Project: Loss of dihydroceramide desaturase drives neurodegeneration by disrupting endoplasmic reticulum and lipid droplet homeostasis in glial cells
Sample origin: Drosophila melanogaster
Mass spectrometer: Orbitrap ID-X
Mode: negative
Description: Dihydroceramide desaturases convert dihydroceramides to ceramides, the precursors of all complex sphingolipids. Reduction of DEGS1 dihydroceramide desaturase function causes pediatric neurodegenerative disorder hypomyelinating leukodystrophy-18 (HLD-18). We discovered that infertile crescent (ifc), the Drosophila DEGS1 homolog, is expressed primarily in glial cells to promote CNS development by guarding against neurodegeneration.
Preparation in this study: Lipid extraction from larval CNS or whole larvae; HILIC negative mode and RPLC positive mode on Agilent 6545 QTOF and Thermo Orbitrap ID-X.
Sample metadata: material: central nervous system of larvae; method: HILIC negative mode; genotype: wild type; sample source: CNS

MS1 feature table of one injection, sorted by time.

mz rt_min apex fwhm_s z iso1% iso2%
179.056 4.16 7.2e3 19 - - -
73.029 4.16 3.3e3 7 - - -
115.040 4.16 2.6e3 7 - - -
148.044 4.19 1.3e4 7 1 10 -
96.977 4.19 1.2e4 39 - - -
114.056 4.19 5.4e3 30 - - -
118.041 4.19 4.1e3 28 - - -
93.035 4.19 4.0e3 37 - - -
245.114 4.19 3.8e3 9 - - -
144.975 4.19 2.9e3 39 - - -
150.056 4.19 2.5e3 121 - - -
167.021 4.22 1.2e4 7 - - -
154.947 4.22 9.5e3 31 - - -
168.050 4.22 6.1e3 17 - - -
125.035 4.22 4.7e3 20 - - -
137.035 4.22 4.3e3 24 - - -
96.976 4.22 3.7e3 69 - - -
91.040 4.22 3.3e3 28 - - -
81.046 4.22 3.1e3 21 - - -
162.031 4.22 2.9e3 11 - - -
124.040 4.22 2.7e3 7 - - -
103.015 4.22 2.5e3 41 - - -
134.036 4.22 2.5e3 41 - - -
77.014 4.22 2.1e3 22 - - -
68.014 4.25 2.3e4 32 - - -
195.048 4.25 2.2e4 6 1 5 -
157.052 4.25 1.3e4 102 - - -
172.958 4.25 9.9e3 39 - - -
68.013 4.25 6.5e3 30 - - -
174.017 4.25 4.7e3 13 - - -
136.051 4.25 4.6e3 7 - - -
132.020 4.25 4.6e3 17 - - -
117.046 4.25 2.9e3 37 - - -
162.067 4.25 2.7e3 19 - - -
96.985 4.25 2.7e3 19 - - -
74.025 4.28 2.4e4 9 - - -
199.001 4.28 6.2e3 6 - - -
299.025 4.28 4.2e3 11 - - -
129.056 4.28 4.1e3 13 - - -
85.004 4.28 3.6e3 26 - - -
127.051 4.28 3.2e3 17 - - -
176.046 4.28 2.9e3 15 - - -
174.956 4.28 2.9e3 21 - - -
158.047 4.28 2.2e3 7 - - -
135.056 4.28 2.2e3 35 - - -
175.025 4.31 7.9e3 11 - - -
117.019 4.31 5.8e3 26 - - -
173.494 4.31 5.5e3 28 - - -
120.057 4.31 5.1e3 30 - - -
103.003 4.31 3.9e3 9 - - -
110.036 4.31 3.2e3 13 - - -
115.040 4.31 3.2e3 13 - - -
235.073 4.31 2.9e3 7 - - -
117.056 4.31 2.2e3 11 - - -
117.030 4.31 2.1e3 11 - - -
377.001 4.31 1.9e3 11 - - -
147.030 4.34 2.1e4 58 - - -
125.900 4.34 6.3e3 15 - - -
109.041 4.34 5.4e3 9 - - -
102.020 4.34 5.1e3 9 - - -
94.013 4.34 3.8e3 9 - - -
253.087 4.34 3.4e3 86 - - -
243.063 4.34 3.4e3 9 - - -
147.028 4.34 3.3e3 76 - - -
165.030 4.34 3.2e3 17 - - -
131.046 4.34 3.2e3 17 - - -
124.040 4.34 3.1e3 9 - - -
209.030 4.34 2.8e3 50 - - -
154.087 4.34 2.5e3 30 - - -
122.025 4.34 2.5e3 28 - - -
170.082 4.34 2.2e3 61 - - -
102.056 4.38 5.6e3 41 - - -
125.036 4.38 5.6e3 21 - - -
143.108 4.38 4.1e3 50 - - -
161.046 4.38 3.2e3 15 - - -
187.097 4.38 3.1e3 39 - - -
116.050 4.38 3.0e3 7 - - -
99.045 4.38 2.6e3 35 - - -
157.087 4.38 2.5e3 15 - - -
237.092 4.38 2.4e3 54 - - -
78.959 4.38 2.2e3 26 - - -
71.014 4.38 2.2e3 11 - - -
105.936 4.38 1.9e3 17 - - -
101.024 4.41 5.2e3 13 - - -
135.045 4.41 4.7e3 48 - - -
130.051 4.41 4.1e3 13 - - -
203.080 4.44 2.2e4 9 - - -
175.023 4.44 2.0e4 15 - - -
134.047 4.44 1.3e4 17 - - -
283.259 4.44 9.4e3 19 - - -
116.050 4.44 8.1e3 7 - - -
92.022 4.44 6.3e3 82 - - -
225.065 4.44 5.2e3 11 - - -
117.928 4.44 4.2e3 28 - - -
110.025 4.44 4.1e3 17 - - -
108.020 4.44 4.1e3 11 - - -
158.036 4.44 4.0e3 37 - - -
112.040 4.44 2.9e3 19 - - -
132.030 4.44 2.6e3 43 - - -
142.066 4.44 2.3e3 7 - - -
135.020 4.44 2.0e3 26 - - -
158.082 4.44 2.0e3 47 - - -
255.229 4.47 1.6e4 20 - - -
80.965 4.47 1.2e4 163 - - -
235.954 4.47 6.5e3 46 - - -
143.035 4.47 5.3e3 39 - - -
336.899 4.47 4.9e3 52 - - -
272.884 4.47 3.8e3 11 - - -
156.041 4.47 3.6e3 28 - - -
136.040 4.47 3.5e3 28 - - -
148.051 4.47 3.4e3 13 - - -
132.057 4.47 3.4e3 22 - - -
162.031 4.47 3.3e3 11 - - -
101.061 4.47 3.3e3 15 - - -
139.051 4.47 3.1e3 32 - - -
96.985 4.47 2.8e3 26 - - -
164.046 4.47 2.5e3 43 - - -
146.046 4.47 2.5e3 24 - - -
151.051 4.47 2.2e3 35 - - -
162.067 4.47 2.2e3 30 - - -
151.061 4.47 2.2e3 11 - - -
118.030 4.47 2.1e3 33 - - -
232.925 4.47 1.9e3 37 - - -
194.906 4.50 2.2e4 11 - - -
116.927 4.50 1.0e4 11 - - -
154.947 4.50 1.0e4 47 - - -
99.926 4.50 8.0e3 11 - - -
159.031 4.50 6.2e3 34 - - -
117.929 4.50 5.5e3 7 - - -
134.895 4.50 5.5e3 6 - - -
155.046 4.50 5.1e3 28 - - -
164.072 4.50 3.6e3 56 - - -
144.020 4.50 3.1e3 32 - - -
127.051 4.50 2.8e3 13 - - -
195.906 4.50 2.7e3 11 - - -
115.076 4.50 2.6e3 34 - - -
158.047 4.50 2.0e3 11 - - -
82.041 4.50 2.0e3 7 - - -
155.036 4.50 1.8e3 19 - - -
228.051 4.53 3.7e3 9 - - -
153.030 4.53 3.2e3 17 - - -
171.103 4.53 2.9e3 35 - - -
123.056 4.53 2.7e3 50 - - -
119.035 4.53 2.5e3 19 - - -
71.014 4.53 2.2e3 9 - - -
74.991 4.53 2.2e3 32 - - -
100.986 4.56 6.9e3 35 - - -
132.020 4.56 5.6e3 19 - - -
109.041 4.56 4.9e3 24 - - -
129.056 4.56 4.4e3 15 - - -
124.040 4.56 3.3e3 13 - - -
321.049 4.56 2.9e3 9 - - -
235.072 4.56 2.6e3 7 - - -
117.074 4.56 2.5e3 17 - - -
157.087 4.56 2.3e3 17 - - -
154.087 4.56 2.2e3 26 - - -
150.031 4.56 1.8e3 82 - - -
115.003 4.59 7.2e3 7 - - -
125.900 4.59 6.2e3 15 - - -
165.040 4.59 4.6e3 13 - - -
171.139 4.59 2.8e3 15 - - -
99.009 4.59 2.7e3 13 - - -
133.052 4.59 2.2e3 37 - - -
86.025 4.59 2.2e3 13 - - -
278.999 4.62 4.6e3 13 - - -
132.868 4.62 4.2e3 20 - - -
93.019 4.62 4.1e3 78 - - -
136.943 4.62 3.7e3 34 - - -
132.057 4.62 3.1e3 26 - - -
367.052 4.62 3.0e3 11 - - -
127.897 4.62 2.6e3 15 - - -
100.040 4.62 2.5e3 26 - - -
146.926 4.62 2.0e3 22 - - -
134.865 4.62 1.9e3 28 - - -
87.003 4.62 1.8e3 24 - - -
114.055 4.65 1.5e4 7 - - -
238.021 4.65 1.2e4 13 - - -
351.057 4.65 4.7e3 9 - - -
356.976 4.65 4.4e3 11 - - -
87.008 4.65 4.0e3 30 - - -
197.007 4.65 2.9e3 9 - - -
160.025 4.65 2.7e3 45 - - -
145.052 4.65 1.8e3 24 - - -
74.991 4.65 1.8e3 24 - - -
126.903 4.69 1.3e4 22 - - -
92.025 4.69 1.2e4 81 - - -
120.057 4.69 5.0e3 20 - - -
125.035 4.69 4.5e3 22 - - -
162.982 4.69 4.0e3 56 - - -
105.046 4.69 3.8e3 47 - - -
162.031 4.69 3.7e3 17 - - -
145.051 4.69 2.1e3 69 - - -
125.900 4.72 8.1e3 32 - - -
283.259 4.72 7.0e3 13 - - -
102.020 4.72 5.2e3 47 - - -
137.035 4.72 4.8e3 19 - - -
94.013 4.72 4.0e3 11 - - -
156.041 4.72 2.6e3 15 - - -
98.967 4.72 2.2e3 11 - - -
153.016 4.72 2.1e3 7 - - -
